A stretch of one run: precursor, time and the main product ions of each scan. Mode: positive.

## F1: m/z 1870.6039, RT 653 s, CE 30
1720.7906, 2 | 986.8112, 4 | 985.8080, 3 | 960.8062, 95 | 959.8028, 100 | 959.5844, 3 | 934.7905, 71 | 934.5823, 3 | 933.7865, 73 | 677.5534, 13 | 655.5629, 7 | 651.5345, 2 | 629.5474, 3 | 603.5380, 2 | 562.4418, 2 | 304.2053, 13 | 275.4425, 2 | 258.0261, 2 | 145.7083, 2 | 131.6246, 2 | 106.6477, 2 | 106.6408, 3 | 98.3629, 2 | 95.0854, 7 | 93.0696, 3 | 88.3870, 2 | 81.0698, 2 | 79.0539, 2

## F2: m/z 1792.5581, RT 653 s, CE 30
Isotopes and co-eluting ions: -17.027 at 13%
960.8047, 10 | 959.8092, 10 | 934.7949, 90 | 933.7888, 70 | 908.7784, 91 | 907.7676, 100 | 882.7518, 31 | 881.7512, 15 | 710.9810, 10 | 620.2392, 6 | 392.8273, 8 | 304.2260, 29 | 304.1840, 11 | 174.3719, 7 | 108.0461, 6 | 78.7974, 6 | 71.0488, 6

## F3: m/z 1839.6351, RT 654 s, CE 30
1184.9940, 16 | 714.0706, 18 | 656.5632, 23 | 655.5668, 83 | 630.5449, 21 | 629.5491, 67 | 605.5558, 23 | 603.5272, 20 | 577.5183, 37 | 399.3094, 16 | 304.2171, 100 | 296.4213, 19 | 263.9548, 15 | 262.5969, 15 | 140.2794, 17 | 121.1010, 25 | 109.1011, 18 | 107.0856, 17 | 100.4172, 15 | 99.9091, 16 | 97.1012, 15 | 95.0857, 22 | 93.0700, 17 | 85.1017, 20 | 83.0857, 35 | 81.3528, 16 | 81.0699, 29 | 71.0857, 16

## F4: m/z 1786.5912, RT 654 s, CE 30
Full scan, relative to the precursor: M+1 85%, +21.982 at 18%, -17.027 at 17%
934.7933, 100 | 933.7852, 83 | 875.7908, 19 | 874.7885, 9 | 713.9725, 7 | 516.2249, 5 | 304.1945, 19 | 244.9303, 5 | 164.3461, 5 | 139.7338, 5 | 119.0771, 4 | 103.1802, 5 | 86.6517, 4 | 73.7024, 4

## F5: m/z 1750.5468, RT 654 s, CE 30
1448.5863, 7 | 1236.4067, 7 | 960.8203, 22 | 959.8095, 9 | 934.7882, 100 | 933.7883, 66 | 908.7709, 25 | 907.7700, 12 | 866.7568, 12 | 840.7347, 25 | 839.7388, 13 | 714.1866, 9 | 500.2455, 7 | 424.6020, 7 | 405.2957, 7 | 332.5999, 6 | 304.2256, 37 | 189.7847, 6 | 88.1395, 6

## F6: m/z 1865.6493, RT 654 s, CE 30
656.5693, 52 | 655.5652, 100 | 629.5446, 28 | 627.5356, 15 | 603.5343, 22 | 577.5062, 12 | 304.2281, 36 | 304.1883, 20 | 215.4842, 12 | 158.8414, 11 | 139.3467, 10 | 121.1018, 15 | 107.0854, 12 | 102.9415, 10 | 97.7386, 12 | 95.0853, 12 | 95.0702, 10 | 94.6750, 14 | 81.0699, 17 | 75.9745, 13

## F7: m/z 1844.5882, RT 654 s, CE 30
960.8047, 26 | 959.8019, 27 | 934.7911, 100 | 933.7881, 92 | 908.7773, 16 | 907.7711, 17 | 714.0226, 2 | 678.5526, 1 | 677.5469, 7 | 655.5656, 2 | 652.5326, 3 | 651.5325, 3 | 649.5176, 2 | 577.5194, 1 | 480.9178, 1 | 304.2064, 9 | 135.1174, 2 | 109.1012, 2 | 107.0864, 1 | 103.8685, 2 | 103.8621, 2 | 103.7501, 3 | 95.0857, 6 | 93.0700, 3 | 83.0858, 2 | 81.0696, 2 | 79.7624, 1 | 78.2303, 1

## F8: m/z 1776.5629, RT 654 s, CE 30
1767.4399, 14 | 1279.5736, 13 | 1210.0699, 14 | 960.7997, 58 | 959.8020, 60 | 934.7957, 100 | 933.7838, 87 | 866.7637, 26 | 865.7578, 54 | 711.0507, 17 | 338.0263, 12 | 304.2111, 49 | 295.9168, 14 | 86.8508, 14 | 73.5302, 12

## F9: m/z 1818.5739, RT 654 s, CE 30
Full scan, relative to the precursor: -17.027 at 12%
960.8067, 25 | 959.8020, 21 | 934.7916, 97 | 933.7895, 100 | 908.7765, 75 | 907.7736, 77 | 882.7553, 7 | 881.7552, 5 | 714.0544, 4 | 651.5267, 4 | 304.2306, 7 | 304.1899, 7 | 223.5739, 3 | 200.5106, 3 | 131.4135, 3 | 100.9707, 3 | 95.0854, 4 | 81.0701, 3 | 73.6670, 3

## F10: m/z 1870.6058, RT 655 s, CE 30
1851.2662, 2 | 1027.1130, 3 | 985.8129, 4 | 960.8074, 100 | 959.8046, 85 | 934.7912, 69 | 933.7888, 70 | 678.5486, 3 | 677.5457, 11 | 627.5336, 3 | 304.2283, 4 | 304.1910, 4 | 295.7044, 2 | 274.4775, 2 | 268.1401, 2 | 106.7525, 3 | 103.8611, 2 | 95.0855, 3 | 81.0700, 5

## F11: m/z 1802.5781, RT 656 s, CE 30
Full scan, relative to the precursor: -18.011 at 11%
1534.2062, 10 | 1139.0831, 9 | 986.8223, 13 | 985.8129, 11 | 960.8089, 99 | 959.8084, 100 | 934.7943, 11 | 866.7620, 37 | 865.7585, 32 | 710.9175, 8 | 304.2175, 34 | 263.4911, 8 | 218.8805, 8 | 187.1280, 9 | 130.4839, 8 | 128.7351, 8 | 71.3419, 7

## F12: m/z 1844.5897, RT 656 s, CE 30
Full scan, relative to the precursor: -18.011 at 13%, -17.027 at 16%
1433.2090, 5 | 1277.0127, 4 | 1058.2229, 4 | 960.7996, 38 | 959.8101, 31 | 934.7903, 100 | 933.7864, 90 | 929.5880, 4 | 908.7684, 18 | 907.7610, 21 | 874.3837, 5 | 713.9606, 7 | 601.5057, 4 | 406.3834, 4 | 404.4632, 4 | 304.2151, 28 | 253.3315, 4 | 199.9933, 4 | 175.2399, 4 | 124.2326, 4 | 96.3929, 4 | 95.0852, 5 | 81.0699, 5

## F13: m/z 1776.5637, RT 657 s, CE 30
1192.6559, 15 | 960.8017, 94 | 959.8090, 100 | 934.7862, 70 | 933.7813, 74 | 888.3516, 15 | 866.7527, 24 | 840.7340, 15 | 839.7402, 20 | 711.0449, 16 | 537.3311, 14 | 518.5648, 12 | 433.2181, 13 | 304.2115, 68 | 140.7797, 12 | 123.1252, 17 | 97.8668, 12

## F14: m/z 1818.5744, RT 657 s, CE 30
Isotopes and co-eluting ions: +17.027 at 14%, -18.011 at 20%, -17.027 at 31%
1394.5216, 12 | 1092.2498, 12 | 968.1536, 13 | 964.4389, 12 | 960.8062, 45 | 959.8037, 19 | 934.7932, 93 | 933.7905, 100 | 908.7729, 70 | 907.7648, 68 | 882.7520, 12 | 838.0972, 12 | 753.6260, 12 | 711.0259, 17 | 323.2227, 11 | 304.2217, 41 | 229.4172, 11 | 196.4439, 12 | 99.6862, 11 | 81.7922, 10 | 71.6013, 12

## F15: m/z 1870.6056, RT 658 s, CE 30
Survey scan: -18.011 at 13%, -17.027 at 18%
1690.1040, 3 | 986.8096, 7 | 985.8260, 12 | 960.8062, 100 | 959.8049, 93 | 934.7905, 71 | 933.7867, 70 | 915.5950, 4 | 714.0911, 4 | 711.4371, 4 | 553.7484, 3 | 409.0205, 3 | 304.2058, 20 | 191.6156, 4 | 117.5952, 3 | 95.0851, 4 | 84.2227, 4 | 81.8659, 3

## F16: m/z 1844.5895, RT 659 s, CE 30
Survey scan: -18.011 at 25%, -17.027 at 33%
960.8090, 50 | 959.8007, 45 | 934.7900, 100 | 933.7870, 97 | 908.7745, 28 | 907.7668, 23 | 627.5298, 4 | 527.1392, 3 | 482.8046, 2 | 412.5072, 3 | 323.7401, 2 | 304.2234, 11 | 283.1628, 3 | 141.6369, 2 | 103.8618, 3 | 103.7498, 3 | 95.0857, 6 | 82.0652, 2 | 71.0850, 3

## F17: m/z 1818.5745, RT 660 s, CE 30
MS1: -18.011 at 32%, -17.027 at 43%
934.7896, 100 | 933.7856, 95 | 908.7775, 74 | 907.7651, 65 | 714.0462, 10 | 578.0975, 9 | 431.8533, 7 | 342.9750, 9 | 304.2337, 13 | 304.1912, 30 | 289.1323, 7 | 228.0450, 8 | 124.3722, 8 | 88.2887, 8

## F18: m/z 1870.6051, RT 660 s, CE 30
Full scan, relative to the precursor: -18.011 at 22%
1498.4596, 4 | 1428.4037, 5 | 1371.2195, 5 | 1274.8726, 5 | 1070.0859, 5 | 986.8171, 25 | 985.8184, 22 | 960.8063, 100 | 959.8060, 90 | 934.7858, 64 | 933.7888, 70 | 908.7781, 7 | 627.5265, 4 | 399.9230, 4 | 304.1958, 23 | 256.7422, 5 | 228.4974, 5 | 218.1073, 5 | 156.5405, 5 | 118.7486, 4 | 93.0701, 5 | 91.4435, 4 | 80.9435, 4

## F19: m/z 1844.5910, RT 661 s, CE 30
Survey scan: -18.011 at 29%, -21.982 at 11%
960.8011, 28 | 959.7944, 26 | 934.7881, 100 | 933.7889, 92 | 908.7642, 8 | 907.7721, 15 | 714.0653, 5 | 517.8956, 5 | 304.2096, 27 | 219.3506, 4 | 162.1826, 4 | 135.1177, 4 | 107.7385, 4 | 107.6306, 5 | 101.2623, 4 | 74.8717, 4

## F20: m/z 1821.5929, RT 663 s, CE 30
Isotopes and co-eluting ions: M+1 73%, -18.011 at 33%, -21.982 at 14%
986.8209, 16 | 985.8002, 8 | 960.8119, 57 | 959.8011, 70 | 958.9651, 9 | 934.7908, 100 | 933.7867, 95 | 910.7823, 30 | 909.7819, 35 | 713.9967, 11 | 634.9266, 9 | 596.0963, 8 | 513.9811, 7 | 370.4195, 8 | 345.1373, 7 | 331.1013, 8 | 304.2205, 47 | 259.2170, 8 | 184.5213, 8 | 146.3840, 7 | 141.7712, 7 | 129.1769, 7 | 117.9359, 7 | 95.0857, 9 | 79.9185, 8

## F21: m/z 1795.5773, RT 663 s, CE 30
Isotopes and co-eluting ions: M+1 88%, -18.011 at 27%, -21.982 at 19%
1748.3785, 4 | 960.8170, 20 | 959.8127, 19 | 934.7916, 100 | 933.7850, 87 | 884.7695, 23 | 883.7681, 22 | 649.5242, 10 | 462.1773, 3 | 304.1969, 7 | 243.8328, 3 | 126.9459, 4 | 103.2463, 3 | 85.1008, 3 | 83.0857, 5 | 81.0701, 4

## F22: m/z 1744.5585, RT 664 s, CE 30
910.7903, 43 | 909.7866, 37 | 884.7750, 94 | 883.7720, 100 | 858.7620, 14 | 857.7523, 17 | 713.9420, 3 | 628.5354, 4 | 602.5198, 2 | 599.4973, 4 | 579.5404, 2 | 577.5182, 3 | 339.4728, 2 | 304.2036, 12 | 207.0670, 2 | 164.1864, 2 | 157.9166, 2 | 123.1171, 2 | 111.1177, 2 | 109.1012, 4 | 98.3047, 2 | 97.1012, 2 | 96.5700, 2 | 95.0856, 7 | 85.1013, 3 | 83.0856, 2 | 81.0698, 7 | 71.0856, 3

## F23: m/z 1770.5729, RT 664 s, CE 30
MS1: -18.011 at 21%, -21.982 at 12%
936.8033, 18 | 935.8025, 22 | 934.7748, 6 | 910.7911, 100 | 909.7864, 100 | 884.7736, 61 | 883.7723, 63 | 858.7631, 2 | 857.7577, 2 | 653.5490, 3 | 628.5363, 5 | 627.5289, 11 | 606.5531, 4 | 605.5485, 9 | 599.4956, 7 | 579.5372, 3 | 578.5176, 4 | 577.5147, 6 | 304.2280, 3 | 304.1912, 3 | 109.1013, 3 | 101.1951, 3 | 97.1013, 3 | 95.0853, 10 | 85.1010, 3 | 83.0856, 3 | 81.0697, 6 | 71.0856, 3

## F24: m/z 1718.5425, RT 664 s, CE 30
948.0960, 1 | 884.7750, 100 | 883.7727, 100 | 883.5705, 2 | 858.7598, 46 | 857.7573, 55 | 714.0801, 2 | 627.5321, 2 | 605.5519, 2 | 602.5228, 3 | 601.5164, 8 | 600.5027, 2 | 579.5344, 7 | 574.4884, 2 | 573.4801, 2 | 552.5047, 2 | 551.5069, 2 | 325.3663, 1 | 304.2213, 7 | 98.3048, 3 | 98.2000, 2 | 98.1932, 3 | 97.1015, 2 | 95.0855, 3 | 85.1015, 2 | 83.0856, 2 | 81.0699, 3 | 71.0856, 2

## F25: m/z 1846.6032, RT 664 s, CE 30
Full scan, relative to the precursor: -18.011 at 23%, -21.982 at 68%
1011.8328, 19 | 986.8246, 94 | 985.8123, 57 | 960.8054, 100 | 959.8105, 94 | 936.7954, 25 | 935.7938, 47 | 934.7929, 57 | 933.7805, 72 | 824.8167, 12 | 799.8286, 13 | 713.9372, 17 | 573.3560, 11 | 502.1556, 11 | 304.2319, 26 | 304.1917, 47 | 224.1781, 15 | 206.8504, 10 | 167.3740, 11 | 137.4894, 12 | 99.5384, 12

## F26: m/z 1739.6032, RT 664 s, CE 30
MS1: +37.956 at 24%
713.9451, 5 | 632.5710, 7 | 631.5655, 8 | 620.9057, 5 | 606.5536, 50 | 605.5484, 100 | 580.5363, 36 | 579.5327, 82 | 578.5217, 38 | 577.5175, 87 | 552.4954, 8 | 551.5059, 32 | 485.7151, 6 | 304.2118, 33 | 265.2526, 6 | 239.2357, 6 | 209.7659, 4 | 123.1167, 8 | 109.1010, 26 | 105.9474, 5 | 97.1011, 24 | 95.0855, 64 | 93.0700, 6 | 85.1013, 21 | 83.0856, 32 | 81.0700, 41 | 79.2720, 5 | 71.0855, 32

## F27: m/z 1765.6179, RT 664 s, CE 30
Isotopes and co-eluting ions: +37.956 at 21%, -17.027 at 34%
1574.3019, 4 | 1081.2578, 4 | 632.5670, 20 | 631.5667, 40 | 606.5530, 49 | 605.5502, 100 | 604.5372, 17 | 603.5350, 31 | 580.5388, 14 | 579.5352, 38 | 578.5253, 30 | 577.5191, 66 | 551.5060, 6 | 341.3033, 4 | 304.2089, 17 | 265.2538, 10 | 239.2368, 4 | 135.1166, 14 | 123.1170, 11 | 121.1014, 5 | 109.1011, 20 | 97.1013, 18 | 95.0856, 37 | 90.9842, 3 | 85.1014, 17 | 83.0855, 19 | 81.0699, 23 | 71.0856, 17

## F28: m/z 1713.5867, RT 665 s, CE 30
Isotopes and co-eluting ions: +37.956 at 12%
735.2449, 4 | 713.9779, 5 | 606.5577, 20 | 605.5502, 49 | 580.5375, 56 | 579.5347, 100 | 578.5206, 27 | 577.5183, 42 | 552.5082, 18 | 551.4998, 33 | 405.8469, 3 | 304.1964, 17 | 239.2380, 5 | 208.7738, 3 | 123.1170, 5 | 111.4671, 3 | 109.1014, 14 | 97.1013, 6 | 95.0855, 27 | 85.1012, 13 | 83.0856, 13 | 81.0700, 16 | 77.7451, 3 | 77.0170, 3 | 75.6938, 3 | 71.0857, 14

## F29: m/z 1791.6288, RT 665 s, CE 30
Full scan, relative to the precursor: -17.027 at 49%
927.9119, 4 | 713.8823, 5 | 631.5662, 71 | 605.5499, 100 | 603.5375, 57 | 579.5363, 16 | 577.5180, 40 | 304.2090, 26 | 265.2527, 4 | 244.2354, 4 | 161.3322, 4 | 135.1173, 6 | 123.1169, 6 | 122.8173, 4 | 121.1010, 4 | 111.1172, 7 | 109.1011, 25 | 97.1014, 18 | 95.0856, 32 | 93.0699, 6 | 85.1012, 7 | 83.0856, 24 | 81.0700, 35 | 81.0320, 4 | 80.6769, 4 | 71.0857, 7

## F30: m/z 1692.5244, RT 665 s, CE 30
1357.7212, 4 | 1183.0658, 4 | 1069.1135, 5 | 858.7595, 100 | 857.7578, 97 | 714.1277, 5 | 713.9885, 6 | 601.5157, 7 | 579.5385, 4 | 551.5058, 5 | 515.1216, 5 | 304.2250, 21 | 187.2031, 4 | 130.9838, 4 | 105.6890, 4 | 95.4143, 4

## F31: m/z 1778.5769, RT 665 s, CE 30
1514.9497, 9 | 1111.4609, 7 | 918.7966, 100 | 917.7914, 80 | 910.7905, 9 | 892.7806, 36 | 891.7708, 28 | 884.7737, 10 | 883.7699, 13 | 711.1074, 11 | 304.2330, 8 | 304.1988, 19 | 204.8534, 8 | 143.2696, 7 | 89.8615, 7

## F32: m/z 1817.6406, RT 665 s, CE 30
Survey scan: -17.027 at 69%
1775.6033, 7 | 713.9064, 6 | 645.5703, 7 | 631.5627, 100 | 605.5524, 63 | 603.5353, 69 | 577.5169, 13 | 379.0350, 7 | 341.3067, 6 | 327.5389, 6 | 304.1938, 31 | 224.0999, 6 | 152.2300, 6 | 121.1015, 10 | 109.1013, 11 | 97.1016, 12 | 95.0858, 36 | 83.0854, 21 | 81.0700, 29 | 79.0547, 7 | 77.8115, 6

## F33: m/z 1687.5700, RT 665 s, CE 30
1574.7123, 13 | 1500.9930, 10 | 711.1110, 11 | 580.5367, 55 | 579.5350, 100 | 552.5065, 15 | 551.5059, 60 | 434.4741, 9 | 384.2784, 9 | 304.3525, 10 | 304.2009, 40 | 194.9933, 9 | 101.1810, 7 | 91.1227, 10 | 85.0891, 9 | 71.0856, 15

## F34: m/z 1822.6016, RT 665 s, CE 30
1427.6381, 3 | 1230.6536, 3 | 1084.4283, 3 | 962.8288, 3 | 961.8111, 5 | 936.8071, 100 | 936.6093, 5 | 935.8027, 100 | 934.7819, 3 | 910.7895, 64 | 909.7874, 63 | 654.5534, 4 | 653.5427, 10 | 631.5654, 3 | 625.5126, 3 | 605.5399, 3 | 603.5327, 5 | 548.5779, 3 | 487.9012, 3 | 311.0629, 3 | 304.2026, 13 | 221.0839, 3 | 207.8961, 3 | 117.9671, 3 | 104.0859, 3 | 103.9746, 3 | 95.0855, 5 | 85.1013, 3

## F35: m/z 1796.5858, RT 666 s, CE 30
936.8057, 45 | 935.8024, 41 | 934.7802, 2 | 910.7906, 98 | 909.7875, 100 | 884.7746, 21 | 883.7723, 22 | 654.5528, 3 | 653.5524, 5 | 631.5623, 2 | 628.5351, 3 | 627.5317, 6 | 626.5161, 3 | 625.5162, 6 | 606.5504, 4 | 605.5499, 7 | 603.5309, 3 | 577.5160, 2 | 304.2019, 3 | 121.1013, 3 | 111.1166, 2 | 109.1012, 3 | 101.1948, 3 | 101.0829, 4 | 97.1012, 3 | 95.0855, 7 | 83.0856, 4 | 81.0700, 6

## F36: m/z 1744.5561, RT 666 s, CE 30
910.7904, 35 | 909.7875, 33 | 884.7750, 96 | 883.7722, 100 | 858.7605, 11 | 857.7546, 13 | 628.5409, 2 | 627.5304, 5 | 606.5557, 2 | 605.5532, 4 | 602.5244, 2 | 601.5160, 4 | 600.5023, 2 | 599.5016, 6 | 580.5433, 2 | 579.5323, 5 | 578.5234, 2 | 577.5208, 3 | 304.2263, 2 | 109.1010, 3 | 98.3039, 3 | 98.1924, 4 | 97.1011, 3 | 95.0855, 5 | 85.1010, 2 | 83.0855, 2 | 81.0701, 4 | 71.0856, 3

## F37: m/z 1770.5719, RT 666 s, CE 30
936.8076, 9 | 935.8021, 9 | 910.7905, 100 | 909.7875, 97 | 884.7746, 64 | 883.7725, 73 | 628.5359, 6 | 627.5329, 12 | 626.5186, 3 | 625.5182, 4 | 606.5587, 4 | 605.5488, 11 | 603.5334, 3 | 601.5147, 3 | 600.5007, 3 | 599.5013, 5 | 579.5342, 3 | 577.5199, 6 | 135.1167, 3 | 109.1014, 5 | 101.1948, 3 | 101.0830, 4 | 97.1013, 5 | 95.0856, 8 | 85.1013, 4 | 83.0855, 5 | 81.0698, 7 | 71.0855, 5

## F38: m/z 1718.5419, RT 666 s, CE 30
884.9380, 1 | 884.7749, 97 | 883.7714, 100 | 858.7595, 52 | 857.7559, 54 | 628.5332, 2 | 627.5348, 4 | 605.5516, 2 | 602.5183, 4 | 601.5196, 7 | 600.5046, 1 | 599.4995, 5 | 580.5386, 1 | 579.5358, 6 | 577.5159, 3 | 573.4858, 4 | 551.5046, 1 | 304.2250, 4 | 239.2373, 1 | 98.3042, 4 | 98.1927, 4 | 95.4143, 1 | 95.3028, 1 | 95.0857, 5 | 85.1012, 4 | 83.0857, 2 | 81.0699, 4 | 71.0857, 4

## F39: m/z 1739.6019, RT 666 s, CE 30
631.5617, 4 | 606.5537, 54 | 605.5498, 100 | 604.5366, 10 | 603.5342, 16 | 580.5375, 48 | 579.5343, 89 | 578.5225, 41 | 577.5187, 76 | 552.5084, 8 | 551.5042, 18 | 304.2191, 5 | 267.2673, 4 | 265.2531, 8 | 247.2420, 4 | 239.2369, 8 | 137.1321, 4 | 135.1165, 5 | 123.1168, 8 | 121.1012, 7 | 111.1172, 6 | 109.1012, 20 | 97.1012, 15 | 95.0855, 29 | 85.1013, 14 | 83.0856, 18 | 81.0699, 19 | 71.0857, 15

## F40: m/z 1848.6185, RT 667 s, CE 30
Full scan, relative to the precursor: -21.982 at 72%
962.8172, 47 | 961.8112, 39 | 936.8062, 83 | 935.8035, 100 | 910.7837, 11 | 304.2199, 18 | 304.1859, 8 | 202.0609, 8 | 90.0854, 6 | 88.5884, 6 | 82.7937, 8

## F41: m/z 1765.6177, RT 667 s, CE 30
632.5685, 7 | 631.5667, 13 | 606.5539, 52 | 605.5500, 100 | 604.5372, 18 | 603.5342, 36 | 580.5378, 18 | 579.5346, 35 | 578.5224, 21 | 577.5189, 41 | 551.5028, 4 | 265.2522, 7 | 239.2367, 3 | 149.1329, 3 | 137.1328, 3 | 135.1167, 7 | 123.1170, 6 | 121.1011, 7 | 111.1171, 4 | 109.1013, 14 | 107.0857, 3 | 97.1012, 14 | 95.0856, 24 | 93.0699, 3 | 85.1012, 9 | 83.0856, 16 | 81.0699, 19 | 71.0856, 12

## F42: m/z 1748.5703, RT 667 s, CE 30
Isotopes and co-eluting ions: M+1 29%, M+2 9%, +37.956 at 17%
912.7936, 31 | 911.7961, 41 | 910.7813, 38 | 887.7820, 21 | 886.7834, 72 | 885.7766, 100 | 884.7794, 75 | 883.7687, 21 | 860.7602, 7 | 858.7441, 6 | 831.1357, 7 | 628.5406, 8 | 605.5525, 9 | 603.5252, 7 | 577.5178, 9 | 308.8199, 5 | 304.2175, 26 | 260.6809, 5 | 241.5544, 5 | 151.7894, 5 | 109.1011, 7 | 98.4167, 6 | 95.0855, 9 | 88.4177, 5 | 83.0858, 6 | 76.6245, 5

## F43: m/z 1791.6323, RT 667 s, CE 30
632.5703, 20 | 631.5663, 37 | 606.5533, 54 | 605.5502, 100 | 604.5376, 31 | 603.5344, 56 | 580.5371, 5 | 579.5370, 12 | 578.5223, 10 | 577.5189, 23 | 304.2172, 6 | 265.2529, 10 | 247.2422, 4 | 149.1328, 6 | 137.1327, 4 | 135.1166, 8 | 123.1168, 7 | 121.1013, 10 | 111.1171, 6 | 109.1012, 16 | 107.0859, 4 | 97.1015, 13 | 95.0855, 27 | 93.0699, 5 | 85.1011, 8 | 83.0856, 16 | 81.0699, 21 | 71.0857, 10

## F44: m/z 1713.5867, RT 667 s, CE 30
1629.6198, 2 | 713.9071, 2 | 606.5537, 27 | 605.5491, 40 | 580.5388, 51 | 580.4402, 3 | 579.6389, 3 | 579.5344, 100 | 578.5224, 26 | 577.5187, 45 | 552.5076, 19 | 551.5036, 43 | 457.0734, 2 | 304.2241, 8 | 267.2668, 2 | 265.2530, 2 | 239.2372, 4 | 137.1322, 3 | 123.1168, 12 | 111.1167, 7 | 109.1013, 15 | 107.0861, 2 | 97.1012, 14 | 95.0856, 30 | 85.1012, 19 | 83.0855, 20 | 81.0699, 20 | 71.0857, 19

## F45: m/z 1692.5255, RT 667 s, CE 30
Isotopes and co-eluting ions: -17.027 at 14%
1575.2373, 4 | 858.7596, 99 | 858.5890, 5 | 857.7562, 100 | 711.0772, 5 | 652.8632, 3 | 601.5059, 5 | 580.5315, 4 | 579.5401, 5 | 485.3081, 4 | 452.2467, 4 | 304.2149, 17 | 190.0236, 3 | 173.1309, 3 | 145.2805, 3 | 100.0307, 4

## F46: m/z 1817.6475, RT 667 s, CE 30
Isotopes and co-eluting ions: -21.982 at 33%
713.9544, 7 | 658.5836, 6 | 657.5838, 14 | 632.5703, 52 | 631.5642, 100 | 629.5484, 8 | 606.5505, 36 | 605.5470, 79 | 604.5367, 31 | 603.5342, 91 | 578.5177, 6 | 577.5151, 19 | 304.2155, 26 | 265.2527, 9 | 149.1322, 5 | 135.1170, 8 | 123.1171, 5 | 121.1014, 20 | 111.1166, 5 | 109.1015, 22 | 107.0854, 7 | 97.1012, 20 | 95.0857, 47 | 93.0697, 5 | 85.1015, 7 | 83.0855, 24 | 81.0700, 33 | 71.0857, 5

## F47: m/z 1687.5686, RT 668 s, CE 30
1477.3779, 10 | 1403.1578, 9 | 711.0835, 8 | 663.9039, 9 | 579.5380, 100 | 551.5052, 61 | 531.4558, 9 | 429.6460, 8 | 375.8626, 8 | 304.2308, 14 | 304.1930, 18 | 240.0649, 8 | 197.1779, 8 | 143.8316, 9 | 121.0062, 8 | 95.0863, 9

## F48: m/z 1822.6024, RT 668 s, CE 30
962.8253, 17 | 961.8097, 12 | 936.8067, 100 | 935.8043, 90 | 935.5964, 3 | 910.7910, 58 | 910.6022, 2 | 909.7877, 64 | 883.7664, 2 | 711.0695, 2 | 654.5528, 2 | 653.5439, 7 | 631.5571, 3 | 627.5355, 3 | 626.5175, 2 | 605.5532, 2 | 603.5309, 4 | 304.2255, 8 | 159.1273, 2 | 121.1017, 2 | 111.1170, 3 | 109.1018, 2 | 104.0854, 3 | 103.9742, 2 | 97.1013, 3 | 95.0854, 9 | 83.0857, 3 | 81.0699, 9

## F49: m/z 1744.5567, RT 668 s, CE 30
910.7894, 34 | 909.7878, 34 | 884.7750, 100 | 883.7722, 98 | 858.7570, 12 | 857.7580, 13 | 628.5386, 3 | 627.5308, 6 | 606.5491, 3 | 605.5491, 4 | 602.5206, 2 | 601.5167, 5 | 600.5052, 2 | 599.5019, 6 | 580.5411, 2 | 579.5353, 5 | 578.5223, 3 | 577.5203, 5 | 304.2060, 3 | 109.1013, 4 | 98.3042, 3 | 98.1925, 3 | 97.1012, 3 | 95.0856, 6 | 85.1012, 3 | 83.0856, 3 | 81.0699, 4 | 71.0857, 3

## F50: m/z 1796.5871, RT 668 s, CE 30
936.8058, 32 | 935.8030, 33 | 910.7909, 98 | 909.7877, 100 | 884.7762, 14 | 883.7730, 16 | 653.5467, 3 | 631.5680, 2 | 628.5355, 4 | 627.5309, 8 | 626.5216, 3 | 625.5154, 5 | 606.5544, 3 | 605.5497, 5 | 604.5392, 2 | 603.5333, 3 | 577.5225, 2 | 304.1993, 2 | 135.1167, 2 | 121.1009, 2 | 109.1012, 3 | 101.1944, 4 | 101.0830, 3 | 97.1014, 4 | 95.0855, 5 | 83.0855, 4 | 81.0699, 4 | 71.0856, 2

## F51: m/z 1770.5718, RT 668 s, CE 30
936.8063, 7 | 935.7989, 7 | 910.7905, 95 | 909.7874, 100 | 884.7748, 64 | 883.7720, 67 | 628.5344, 5 | 627.5327, 9 | 625.5134, 5 | 606.5546, 4 | 605.5485, 7 | 603.5358, 3 | 601.5152, 4 | 599.4994, 5 | 579.5286, 3 | 577.5222, 3 | 121.1012, 2 | 109.1012, 3 | 101.1945, 3 | 101.0831, 3 | 98.3039, 2 | 98.1926, 2 | 97.1011, 4 | 95.0856, 7 | 85.1012, 3 | 83.0854, 4 | 81.0700, 5 | 71.0856, 3

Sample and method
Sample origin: Homo sapiens
Acquired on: Thermo Q Exactive HF hybrid Orbitrap
Run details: material: iPSC-derived cardiomyocytes; mass range: highmz; time: 12 days; method: reversed phase C18, positive mode; genotype: HADHA mutant; treatment: fatty acid supplementation
Study: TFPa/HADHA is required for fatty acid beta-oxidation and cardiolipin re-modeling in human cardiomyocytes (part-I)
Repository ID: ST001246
